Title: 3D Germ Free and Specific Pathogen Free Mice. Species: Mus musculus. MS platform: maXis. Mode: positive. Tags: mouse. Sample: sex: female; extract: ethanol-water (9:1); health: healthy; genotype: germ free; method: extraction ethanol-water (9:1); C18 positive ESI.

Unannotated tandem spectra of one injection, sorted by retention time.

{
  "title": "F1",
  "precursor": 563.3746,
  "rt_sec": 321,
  "peaks": [[80.946,81],[145.171,94],[186.941,97],[221.032,76],[223.177,94],[251.098,69],[251.129,105],[254.860,102],[295.019,104],[300.852,82],[304.778,77],[347.185,86],[369.336,77],[391.028,72],[413.076,69],[415.025,81],[437.007,76],[441.101,69],[467.155,86],[494.761,74],[512.506,84],[563.374,999]]
}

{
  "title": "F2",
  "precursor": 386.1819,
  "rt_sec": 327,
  "peaks": [[76.110,82],[110.065,90],[124.045,102],[136.920,148],[150.000,107],[158.000,84],[159.114,86],[161.002,130],[175.147,92],[212.069,111],[217.154,171],[229.207,107],[233.191,999],[233.282,79],[234.189,487],[252.934,79],[257.140,84],[272.905,90],[286.939,90],[301.124,100],[303.953,82],[325.020,127]]
}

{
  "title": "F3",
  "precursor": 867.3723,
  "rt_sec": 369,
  "peaks": [[184.066,70],[226.285,68],[227.048,84],[267.188,65],[306.864,59],[451.203,67],[453.165,999],[453.223,70],[453.231,56],[454.170,264],[455.170,164],[456.175,76],[471.133,56],[471.936,68],[524.592,76],[546.585,77],[720.044,67],[754.177,57],[782.181,61],[806.997,61],[833.119,55],[845.796,59]]
}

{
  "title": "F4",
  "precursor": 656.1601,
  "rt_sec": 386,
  "peaks": [[227.123,53],[245.136,70],[262.186,79],[294.982,61],[343.142,70],[401.212,64],[404.231,56],[449.360,55],[543.143,57],[555.169,83],[557.166,80],[592.349,60],[595.013,62],[601.036,55],[614.184,136],[615.177,105],[616.176,999],[616.267,77],[617.180,402],[618.187,82],[634.181,68],[653.072,57]]
}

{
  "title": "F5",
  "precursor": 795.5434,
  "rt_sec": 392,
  "peaks": [[184.076,114],[247.104,85],[335.911,96],[367.191,81],[465.228,105],[478.284,85],[517.007,123],[522.264,77],[525.043,92],[534.896,74],[573.221,120],[604.999,85],[616.164,75],[637.072,94],[654.703,75],[665.007,72],[702.191,92],[752.971,90],[761.949,105],[782.198,118],[792.489,112],[795.547,999]]
}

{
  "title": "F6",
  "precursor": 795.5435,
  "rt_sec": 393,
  "peaks": [[118.092,120],[131.108,109],[214.019,189],[276.999,95],[343.193,145],[363.928,145],[405.195,139],[415.199,114],[437.722,137],[457.334,114],[462.236,101],[500.270,141],[500.921,95],[518.962,116],[538.211,99],[576.132,109],[640.549,111],[663.178,101],[673.049,99],[715.086,128],[719.740,118],[795.542,999]]
}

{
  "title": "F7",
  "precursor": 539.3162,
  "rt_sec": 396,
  "peaks": [[84.023,131],[86.098,151],[98.987,179],[104.108,543],[146.984,141],[161.952,115],[184.074,264],[211.098,166],[297.870,154],[361.240,159],[367.189,131],[442.493,151],[449.044,141],[476.191,207],[476.968,128],[481.171,125],[483.246,999],[484.248,192],[486.724,125],[497.207,195],[498.486,164],[526.336,210]]
}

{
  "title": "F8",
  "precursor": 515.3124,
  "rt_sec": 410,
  "peaks": [[104.108,355],[105.109,109],[125.070,110],[153.140,95],[164.923,97],[184.115,103],[240.101,103],[249.211,97],[302.143,99],[305.094,99],[305.900,109],[338.821,103],[371.146,122],[414.143,105],[419.024,150],[451.187,110],[458.947,120],[459.248,999],[460.306,107],[473.315,95],[511.171,95],[513.308,110]]
}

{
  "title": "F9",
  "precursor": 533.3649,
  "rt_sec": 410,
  "peaks": [[136.946,148],[140.069,87],[149.998,94],[213.133,103],[228.089,106],[229.114,160],[233.075,106],[242.006,108],[295.959,110],[357.758,89],[358.153,139],[366.085,120],[371.173,188],[409.235,132],[455.139,120],[471.199,127],[487.273,106],[491.107,99],[501.135,106],[530.350,94],[531.334,92],[533.369,999]]
}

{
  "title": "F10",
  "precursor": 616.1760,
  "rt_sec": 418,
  "peaks": [[87.041,124],[88.047,86],[97.988,86],[184.072,86],[246.950,104],[335.179,92],[337.278,97],[376.071,81],[407.290,95],[434.193,92],[449.253,85],[475.167,90],[475.220,100],[542.155,83],[551.947,118],[556.161,83],[557.167,199],[558.016,95],[558.174,142],[571.004,88],[613.161,90],[616.176,999]]
}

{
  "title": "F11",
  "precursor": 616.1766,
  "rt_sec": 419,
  "peaks": [[119.085,104],[134.019,115],[134.999,111],[147.117,83],[163.072,97],[278.181,94],[301.228,101],[302.212,108],[322.212,83],[343.178,97],[404.463,125],[445.261,101],[447.196,90],[463.210,92],[515.142,89],[525.721,108],[527.012,123],[557.157,243],[558.171,156],[596.287,90],[614.187,92],[616.178,999]]
}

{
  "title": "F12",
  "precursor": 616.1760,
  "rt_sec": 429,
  "peaks": [[86.098,161],[206.919,110],[207.910,85],[307.149,107],[322.273,116],[383.202,114],[386.911,89],[399.163,110],[411.191,110],[470.159,89],[477.106,125],[499.143,127],[499.232,132],[500.010,101],[500.179,116],[508.379,123],[544.148,101],[557.155,224],[558.160,170],[573.163,105],[576.991,92],[616.174,999]]
}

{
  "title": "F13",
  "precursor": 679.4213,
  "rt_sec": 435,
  "peaks": [[91.921,131],[229.057,133],[242.043,107],[248.205,113],[272.049,189],[333.155,161],[340.899,137],[341.179,745],[342.185,149],[359.030,121],[359.117,133],[359.188,999],[359.256,145],[360.190,370],[363.977,133],[365.200,117],[371.161,111],[377.204,401],[389.206,127],[399.211,125],[619.312,113],[677.414,276]]
}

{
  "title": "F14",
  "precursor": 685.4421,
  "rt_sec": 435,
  "peaks": [[184.069,47],[191.112,46],[227.193,67],[298.966,44],[343.223,71],[352.282,47],[355.431,45],[359.183,77],[360.180,52],[361.228,45],[363.189,73],[363.284,42],[365.130,41],[365.137,73],[365.206,999],[366.209,212],[367.226,176],[367.982,57],[387.252,50],[413.266,53],[584.306,42],[657.167,42]]
}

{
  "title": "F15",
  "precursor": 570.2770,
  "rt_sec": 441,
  "peaks": [[124.941,131],[147.117,92],[211.971,127],[262.121,92],[301.142,101],[308.230,114],[346.852,116],[362.992,103],[363.185,96],[370.254,92],[393.071,96],[442.882,99],[465.237,848],[465.996,151],[466.238,311],[476.712,96],[483.247,999],[484.251,226],[485.264,208],[495.269,151],[501.260,112],[504.268,96]]
}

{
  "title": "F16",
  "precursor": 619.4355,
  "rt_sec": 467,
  "peaks": [[159.026,94],[165.117,83],[184.068,88],[285.030,78],[298.856,71],[382.273,101],[411.135,72],[421.184,101],[435.268,72],[498.159,92],[500.344,94],[557.154,71],[558.032,85],[576.577,103],[579.138,78],[599.540,78],[616.164,136],[617.163,92],[617.194,80],[617.339,94],[617.423,78],[619.438,999]]
}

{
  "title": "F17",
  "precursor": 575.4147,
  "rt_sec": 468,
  "peaks": [[95.083,97],[177.993,130],[184.077,99],[198.862,130],[211.020,104],[242.294,125],[273.066,92],[336.006,92],[339.188,95],[359.143,155],[364.832,111],[366.257,118],[371.158,97],[371.223,123],[389.199,106],[430.219,116],[453.144,113],[510.965,97],[558.361,113],[565.684,176],[573.360,113],[575.417,999]]
}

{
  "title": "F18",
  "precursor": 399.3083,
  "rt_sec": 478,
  "peaks": [[97.097,127],[133.932,92],[139.109,153],[143.821,99],[154.959,113],[170.078,127],[170.995,106],[182.903,120],[186.922,127],[191.019,148],[204.178,111],[214.054,97],[217.052,102],[268.926,141],[285.899,132],[296.292,90],[321.286,113],[337.889,90],[339.213,104],[343.259,111],[357.145,132],[399.308,999]]
}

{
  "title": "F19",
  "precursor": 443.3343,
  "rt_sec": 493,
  "peaks": [[153.091,85],[175.097,95],[185.073,88],[222.874,108],[249.060,59],[258.129,83],[276.149,65],[279.269,112],[283.203,106],[286.800,85],[305.281,124],[307.254,65],[321.015,83],[322.991,90],[329.208,59],[337.238,61],[341.192,81],[343.226,61],[386.184,56],[399.238,83],[400.331,112],[443.332,999]]
}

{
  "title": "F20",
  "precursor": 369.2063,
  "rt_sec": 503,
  "peaks": [[109.098,103],[121.109,110],[123.123,103],[134.962,76],[135.024,72],[138.168,105],[149.133,62],[156.960,83],[182.959,60],[183.045,55],[216.981,117],[221.118,98],[244.934,52],[258.229,69],[282.271,81],[289.057,81],[299.171,67],[324.325,999],[324.948,77],[325.330,315],[347.237,76],[369.205,186]]
}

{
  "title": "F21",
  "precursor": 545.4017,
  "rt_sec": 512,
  "peaks": [[116.988,109],[184.072,95],[185.082,47],[204.988,88],[205.159,97],[239.144,90],[275.133,63],[286.892,93],[292.933,95],[325.963,53],[338.108,95],[373.221,82],[397.319,72],[402.224,80],[405.335,50],[408.009,51],[439.121,71],[442.301,61],[443.292,58],[487.273,58],[532.980,60],[545.402,999]]
}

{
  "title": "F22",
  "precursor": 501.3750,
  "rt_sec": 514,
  "peaks": [[140.095,64],[194.945,74],[204.931,76],[204.968,98],[206.962,97],[211.086,76],[213.069,106],[221.023,68],[233.081,74],[254.023,110],[279.064,70],[315.179,93],[350.214,74],[350.962,70],[362.152,83],[365.097,102],[365.154,70],[374.254,76],[413.249,102],[444.342,93],[481.323,74],[501.378,999]]
}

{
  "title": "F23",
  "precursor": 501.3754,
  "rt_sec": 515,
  "peaks": [[166.028,70],[206.900,56],[219.009,56],[233.087,40],[257.003,69],[271.141,86],[293.100,75],[302.797,70],[335.704,104],[351.965,45],[357.183,70],[399.235,56],[401.180,88],[407.034,83],[415.289,69],[434.169,40],[441.306,48],[457.270,49],[499.384,80],[501.375,999]]
}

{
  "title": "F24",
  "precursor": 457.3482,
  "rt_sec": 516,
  "peaks": [[128.955,115],[164.923,79],[171.002,110],[181.939,104],[201.012,83],[201.111,110],[209.996,76],[212.235,83],[233.905,129],[247.041,98],[261.131,78],[283.257,121],[283.980,78],[317.201,64],[319.187,74],[333.003,110],[343.223,61],[363.701,78],[394.108,83],[419.366,76],[423.316,66],[457.348,999]]
}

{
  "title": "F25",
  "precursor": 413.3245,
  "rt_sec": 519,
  "peaks": [[95.086,174],[121.098,148],[131.083,134],[162.134,136],[167.138,134],[179.100,127],[181.082,150],[183.024,110],[203.100,136],[209.196,134],[210.054,143],[215.053,162],[215.184,94],[244.073,91],[255.054,131],[290.103,138],[354.296,101],[361.354,136],[367.288,94],[369.214,91],[371.165,160],[413.322,999]]
}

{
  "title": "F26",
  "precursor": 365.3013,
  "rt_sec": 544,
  "peaks": [[158.996,484],[171.081,999],[183.178,718],[222.904,968],[297.130,640],[324.318,827],[325.328,749],[349.333,765],[363.310,656]]
}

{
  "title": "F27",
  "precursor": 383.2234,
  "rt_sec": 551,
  "peaks": [[83.087,128],[100.074,100],[109.102,105],[117.958,119],[121.966,98],[132.995,96],[169.010,91],[177.163,92],[183.011,91],[184.080,84],[194.053,110],[195.965,85],[198.189,87],[219.207,117],[241.153,101],[241.882,128],[282.101,92],[321.361,89],[324.331,98],[326.840,84],[363.056,89],[383.221,999]]
}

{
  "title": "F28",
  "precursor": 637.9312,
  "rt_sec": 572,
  "peaks": [[87.043,999],[145.082,405],[153.049,405],[184.888,377],[200.122,740],[203.129,915],[221.141,454],[229.141,887],[242.278,426],[242.841,398],[251.047,398],[255.152,391],[258.820,398],[261.167,699],[302.942,412],[303.170,384],[316.200,426],[319.215,398],[327.339,377],[493.325,419],[521.641,384],[557.820,475]]
}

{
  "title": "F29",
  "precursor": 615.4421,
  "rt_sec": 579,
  "peaks": [[115.040,136],[131.071,138],[132.102,114],[133.084,150],[141.166,133],[197.077,112],[211.020,119],[217.098,159],[231.064,117],[265.141,128],[284.816,138],[302.219,112],[322.827,112],[334.183,112],[387.247,107],[400.742,117],[557.181,119],[603.386,119],[611.932,171],[612.394,138],[613.059,147],[615.439,999]]
}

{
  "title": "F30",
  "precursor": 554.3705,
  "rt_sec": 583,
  "peaks": [[89.061,163],[123.079,120],[133.089,127],[144.076,165],[146.099,139],[177.113,241],[188.106,150],[223.082,118],[225.947,141],[243.076,118],[367.291,120],[374.092,131],[418.251,133],[439.195,127],[450.836,120],[463.245,215],[489.385,137],[517.423,135],[551.631,156],[552.614,146],[552.645,215],[554.373,999]]
}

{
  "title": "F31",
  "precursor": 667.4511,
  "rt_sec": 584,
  "peaks": [[87.041,412],[115.076,363],[145.085,472],[175.137,369],[185.122,381],[186.127,400],[200.121,805],[203.126,999],[206.131,472],[227.150,394],[258.163,878],[284.823,430],[319.214,502],[320.210,363],[360.203,363],[366.298,375],[417.245,394],[523.827,381],[608.390,412],[664.457,509],[664.945,412],[665.437,527]]
}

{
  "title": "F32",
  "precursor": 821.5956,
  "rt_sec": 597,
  "peaks": [[118.094,116],[137.111,130],[146.999,158],[184.071,151],[185.076,137],[254.822,113],[255.963,125],[273.977,146],[291.218,118],[293.063,187],[320.777,116],[344.764,142],[354.977,116],[359.196,146],[381.333,135],[484.959,120],[670.432,156],[677.440,132],[737.523,146],[818.588,184],[819.589,128],[821.599,999]]
}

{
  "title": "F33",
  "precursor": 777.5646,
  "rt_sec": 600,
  "peaks": [[81.070,131],[101.060,140],[117.091,234],[131.035,137],[157.099,131],[184.067,289],[186.125,131],[215.143,158],[224.018,146],[285.813,129],[294.353,111],[303.197,152],[341.218,142],[371.153,119],[389.249,117],[443.161,121],[501.335,140],[597.482,133],[635.602,113],[657.635,148],[714.968,115],[777.564,999]]
}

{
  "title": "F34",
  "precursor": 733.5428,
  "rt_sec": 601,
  "peaks": [[87.045,103],[88.047,83],[115.076,92],[149.130,100],[184.074,97],[185.885,95],[243.076,93],[260.950,100],[285.808,152],[310.198,80],[311.119,84],[345.191,81],[357.186,104],[510.321,101],[537.270,84],[561.077,81],[577.330,81],[593.417,113],[702.353,110],[709.965,83],[724.910,90],[733.539,999]]
}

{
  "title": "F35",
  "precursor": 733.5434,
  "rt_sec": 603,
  "peaks": [[87.047,158],[137.058,109],[157.119,135],[184.074,390],[189.043,139],[282.822,118],[284.817,139],[309.149,116],[313.315,113],[338.122,135],[342.793,132],[352.898,132],[407.346,123],[421.224,175],[486.825,144],[523.050,109],[527.368,128],[530.972,165],[547.441,137],[641.374,156],[652.284,128],[733.541,999]]
}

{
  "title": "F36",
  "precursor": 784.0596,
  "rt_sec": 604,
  "peaks": [[87.045,442],[117.091,734],[137.107,449],[157.108,720],[175.134,999],[176.138,462],[180.887,449],[186.122,877],[198.005,401],[215.147,646],[233.178,659],[244.164,781],[248.167,686],[261.166,394],[273.181,489],[276.989,408],[302.205,394],[302.713,421],[334.972,666],[351.230,421],[390.250,401],[563.359,415]]
}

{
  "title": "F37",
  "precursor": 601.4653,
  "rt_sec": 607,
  "peaks": [[87.044,83],[164.918,67],[178.996,77],[190.900,93],[202.893,69],[251.123,81],[261.038,87],[269.041,75],[301.090,71],[318.715,69],[324.125,91],[327.188,72],[347.864,76],[350.795,71],[359.188,71],[376.160,68],[379.038,69],[408.310,68],[535.825,76],[558.506,76],[580.435,80],[601.462,999]]
}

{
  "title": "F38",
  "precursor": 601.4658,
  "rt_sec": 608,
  "peaks": [[111.121,77],[125.086,101],[173.146,103],[184.887,82],[208.891,77],[233.175,108],[236.991,107],[265.152,87],[305.177,124],[347.371,87],[391.280,80],[431.419,77],[447.373,105],[487.317,98],[505.398,77],[516.357,82],[553.383,82],[557.346,89],[559.145,122],[598.936,93],[599.452,82],[601.465,999]]
}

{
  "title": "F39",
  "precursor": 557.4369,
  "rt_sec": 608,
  "peaks": [[125.081,112],[222.981,117],[224.882,121],[227.264,125],[234.075,121],[249.205,130],[254.908,114],[257.003,114],[268.845,108],[284.817,220],[285.849,141],[322.977,117],[391.291,139],[408.366,125],[412.135,132],[431.526,128],[459.279,123],[469.310,125],[515.318,119],[538.335,110],[555.498,112],[557.441,999]]
}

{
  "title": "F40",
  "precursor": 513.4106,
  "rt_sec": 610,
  "peaks": [[80.950,94],[112.125,62],[172.119,58],[178.882,72],[190.897,65],[240.856,61],[256.258,98],[276.232,65],[310.983,62],[344.309,61],[398.893,63],[402.275,75],[408.809,61],[411.295,72],[438.716,63],[440.416,69],[462.466,86],[469.317,64],[502.569,59],[510.303,65],[511.386,80],[513.410,999]]
}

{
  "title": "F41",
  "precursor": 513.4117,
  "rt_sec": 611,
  "peaks": [[95.084,44],[120.989,45],[176.067,47],[185.885,42],[197.163,43],[208.131,41],[269.083,43],[274.263,44],[283.290,53],[305.177,41],[308.814,45],[318.794,53],[336.800,43],[347.104,70],[371.314,56],[426.799,47],[454.791,46],[471.297,47],[471.800,55],[481.279,42],[488.827,75],[513.411,999]]
}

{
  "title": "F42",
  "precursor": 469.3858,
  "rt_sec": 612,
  "peaks": [[95.082,75],[99.005,116],[125.097,68],[149.132,57],[203.809,44],[209.121,91],[211.107,59],[241.100,48],[244.983,60],[258.877,84],[270.304,73],[273.108,47],[279.120,53],[284.811,52],[303.821,65],[327.285,53],[343.712,68],[382.163,79],[405.963,88],[429.291,51],[466.459,49],[469.385,999]]
}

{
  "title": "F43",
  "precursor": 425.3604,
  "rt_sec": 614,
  "peaks": [[143.111,80],[184.885,219],[197.194,80],[225.067,80],[235.750,72],[256.968,89],[259.108,74],[292.804,51],[302.817,82],[307.268,103],[309.271,70],[323.220,150],[324.322,101],[343.141,110],[371.245,97],[371.445,78],[389.371,63],[423.152,76],[423.258,67],[423.328,55],[425.359,999]]
}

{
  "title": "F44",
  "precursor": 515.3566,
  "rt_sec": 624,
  "peaks": [[95.007,138],[184.880,138],[190.898,216],[201.113,129],[246.841,129],[256.262,115],[273.073,145],[281.310,115],[283.264,143],[290.814,106],[293.315,113],[310.682,129],[318.059,113],[336.856,115],[353.253,131],[408.780,106],[433.321,106],[444.138,106],[469.320,136],[473.337,110],[513.412,474],[515.353,999]]
}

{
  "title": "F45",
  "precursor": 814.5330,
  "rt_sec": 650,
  "peaks": [[87.044,458],[99.080,185],[190.900,177],[200.122,349],[203.130,205],[229.142,551],[249.855,164],[287.190,379],[293.199,167],[294.166,157],[303.187,192],[312.999,164],[316.212,197],[335.219,162],[345.217,167],[359.263,210],[366.957,159],[479.019,164],[812.070,200],[812.145,212],[812.579,164],[814.535,999]]
}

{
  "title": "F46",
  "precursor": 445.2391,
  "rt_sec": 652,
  "peaks": [[140.038,118],[146.907,90],[162.055,92],[177.009,136],[184.889,258],[199.085,92],[216.919,73],[244.840,71],[281.243,115],[332.186,61],[358.976,111],[374.273,107],[385.173,69],[386.176,84],[399.226,214],[400.234,115],[429.336,71],[442.346,90],[443.295,132],[443.336,178],[443.391,76],[445.238,999]]
}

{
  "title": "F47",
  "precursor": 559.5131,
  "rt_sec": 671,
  "peaks": [[90.989,96],[184.891,120],[226.951,126],[254.982,141],[291.118,108],[299.132,98],[341.062,116],[357.139,94],[374.848,130],[393.226,106],[429.297,112],[457.263,100],[473.286,118],[482.778,98],[494.241,131],[515.310,112],[515.433,98],[517.194,128],[547.973,96],[553.641,102],[557.362,106],[559.518,999]]
}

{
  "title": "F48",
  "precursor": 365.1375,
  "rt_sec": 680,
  "peaks": [[80.947,352],[91.054,647],[158.962,999],[166.161,492],[184.887,520],[196.865,450],[243.090,718],[244.943,605],[327.185,633],[333.243,915],[337.166,506],[347.305,774],[349.320,506]]
}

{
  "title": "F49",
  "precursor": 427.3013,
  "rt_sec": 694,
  "peaks": [[84.870,93],[104.011,102],[135.003,78],[158.962,93],[173.085,78],[195.992,128],[207.099,80],[226.946,99],[226.981,95],[242.844,95],[256.964,104],[261.059,99],[277.001,83],[288.942,90],[292.188,104],[295.052,90],[317.246,88],[324.320,111],[371.160,88],[425.370,93],[425.497,88],[427.301,999]]
}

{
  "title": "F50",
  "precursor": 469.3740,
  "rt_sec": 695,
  "peaks": [[80.948,320],[94.985,442],[99.061,415],[135.006,428],[157.033,306],[176.063,292],[180.985,299],[190.891,292],[200.971,394],[208.910,428],[226.897,353],[245.106,367],[252.873,285],[283.178,292],[287.177,550],[303.158,306],[355.267,489],[379.210,347],[406.177,442],[425.282,299],[431.239,347],[469.379,999]]
}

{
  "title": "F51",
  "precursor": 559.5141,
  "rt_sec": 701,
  "peaks": [[135.003,117],[148.926,92],[158.966,244],[162.012,112],[218.982,115],[253.098,89],[299.147,96],[323.030,89],[330.836,92],[334.142,89],[357.039,101],[376.954,96],[393.212,125],[406.307,101],[479.893,105],[495.025,96],[514.550,89],[515.310,347],[515.342,99],[557.176,101],[557.399,92],[559.514,999]]
}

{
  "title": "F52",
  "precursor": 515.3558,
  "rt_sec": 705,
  "peaks": [[148.985,155],[162.011,131],[165.877,143],[175.027,153],[178.019,148],[181.947,141],[184.891,136],[216.908,124],[218.918,131],[232.975,131],[261.009,167],[288.791,145],[291.802,167],[391.111,133],[413.194,126],[456.311,129],[469.305,165],[478.220,133],[488.692,131],[512.511,141],[513.223,138],[515.353,999]]
}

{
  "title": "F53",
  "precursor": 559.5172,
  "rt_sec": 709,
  "peaks": [[135.003,141],[150.942,122],[171.908,124],[194.989,129],[216.920,129],[220.131,134],[242.989,157],[254.146,188],[255.059,143],[266.036,122],[272.133,145],[313.321,134],[327.220,127],[378.867,162],[387.184,169],[404.026,129],[425.218,131],[457.284,169],[513.532,131],[515.316,345],[557.448,251],[559.513,999]]
}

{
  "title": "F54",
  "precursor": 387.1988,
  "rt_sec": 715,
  "peaks": [[71.881,140],[80.078,53],[90.976,124],[184.898,73],[193.010,92],[216.920,80],[252.919,90],[277.062,69],[295.187,85],[295.870,101],[299.771,62],[318.996,83],[324.335,126],[325.325,113],[326.344,158],[329.205,145],[338.152,90],[341.196,115],[342.190,138],[385.253,170],[385.305,200],[387.197,999]]
}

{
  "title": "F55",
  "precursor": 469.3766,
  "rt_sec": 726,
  "peaks": [[82.947,876],[90.977,703],[95.078,580],[97.099,715],[137.132,715],[148.979,703],[172.111,555],[176.064,617],[184.885,925],[184.910,555],[190.019,654],[216.945,740],[218.985,654],[231.124,629],[269.245,555],[285.189,629],[288.168,752],[315.157,629],[325.169,715],[343.221,555],[467.338,580],[467.789,999]]
}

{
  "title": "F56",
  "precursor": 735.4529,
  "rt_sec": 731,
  "peaks": [[135.006,186],[172.029,129],[175.954,172],[177.124,157],[182.962,124],[196.865,136],[200.131,155],[200.958,126],[231.927,176],[264.176,131],[282.960,134],[283.840,129],[307.018,155],[315.183,131],[358.947,119],[362.930,134],[370.802,119],[607.006,153],[628.831,148],[629.380,141],[733.536,114],[735.461,999]]
}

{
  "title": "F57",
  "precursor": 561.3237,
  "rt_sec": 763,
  "peaks": [[90.976,138],[107.967,140],[195.998,168],[206.899,166],[207.896,152],[226.947,135],[231.107,156],[252.994,142],[256.959,128],[272.239,152],[281.296,135],[282.275,173],[284.278,161],[316.076,112],[330.847,147],[333.997,131],[349.188,124],[367.246,128],[559.383,784],[559.458,128],[559.515,999],[561.328,831]]
}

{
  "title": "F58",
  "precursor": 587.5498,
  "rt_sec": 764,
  "peaks": [[80.948,171],[90.975,117],[158.965,121],[161.012,99],[216.920,140],[226.954,150],[230.856,134],[232.896,101],[274.922,123],[284.818,160],[291.194,119],[299.134,119],[301.024,132],[315.864,121],[354.947,107],[370.939,101],[393.086,107],[417.243,113],[519.267,105],[565.362,134],[573.316,105],[587.549,999]]
}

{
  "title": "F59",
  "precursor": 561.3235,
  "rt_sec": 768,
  "peaks": [[90.973,171],[145.027,116],[158.964,140],[162.996,138],[200.952,138],[209.112,165],[254.986,130],[256.980,193],[287.218,143],[290.983,156],[313.005,162],[357.148,162],[363.233,119],[392.865,123],[457.282,123],[462.171,143],[515.317,312],[536.357,209],[559.380,823],[559.516,999],[559.579,158],[561.323,806]]
}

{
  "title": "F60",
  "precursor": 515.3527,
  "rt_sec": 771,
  "peaks": [[90.977,121],[134.016,109],[147.001,115],[162.990,119],[173.085,123],[176.069,115],[208.113,119],[216.927,162],[226.949,113],[242.057,117],[252.870,195],[309.815,113],[318.979,119],[327.201,113],[336.981,123],[397.769,117],[444.978,123],[469.306,214],[473.266,113],[508.977,152],[512.524,132],[515.355,999]]
}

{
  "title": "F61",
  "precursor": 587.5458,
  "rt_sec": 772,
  "peaks": [[76.897,122],[115.962,145],[120.986,173],[132.984,152],[158.961,249],[176.061,193],[184.883,120],[185.885,129],[200.943,205],[216.923,127],[218.920,157],[222.986,131],[225.955,134],[312.031,120],[352.964,122],[445.318,134],[464.168,117],[536.356,124],[543.201,131],[585.308,127],[585.532,147],[587.548,999]]
}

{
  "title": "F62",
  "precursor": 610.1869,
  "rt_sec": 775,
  "peaks": [[135.006,89],[149.044,199],[150.051,104],[167.055,173],[221.082,172],[222.086,99],[239.095,444],[266.995,84],[281.050,198],[285.011,507],[299.061,404],[300.061,107],[301.061,87],[344.977,113],[345.979,102],[355.070,999],[356.071,211],[357.070,257],[400.987,162],[415.039,161],[419.000,128],[419.995,104]]
}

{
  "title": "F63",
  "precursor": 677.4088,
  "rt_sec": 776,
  "peaks": [[118.966,120],[177.013,132],[206.092,128],[222.952,120],[226.950,152],[320.115,140],[326.980,142],[376.940,128],[389.376,154],[427.240,128],[439.138,118],[453.153,118],[480.043,123],[483.079,135],[537.396,147],[538.392,188],[539.195,120],[555.167,116],[581.432,125],[675.430,161],[675.474,116],[677.412,999]]
}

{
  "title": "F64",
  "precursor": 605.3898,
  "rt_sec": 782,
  "peaks": [[120.991,97],[177.052,92],[196.974,117],[258.161,103],[417.211,106],[422.310,65],[468.303,76],[488.506,138],[517.437,78],[533.320,67],[537.392,999],[538.393,310],[538.469,92],[540.440,69],[542.730,81],[555.433,101],[557.965,81],[602.478,110],[603.312,113],[603.408,656],[603.458,145],[605.397,87]]
}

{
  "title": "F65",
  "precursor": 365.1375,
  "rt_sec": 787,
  "peaks": [[80.948,528],[90.976,999],[108.085,700],[123.044,413],[157.010,919],[162.999,655],[183.210,321],[226.944,632],[347.212,321],[363.182,436]]
}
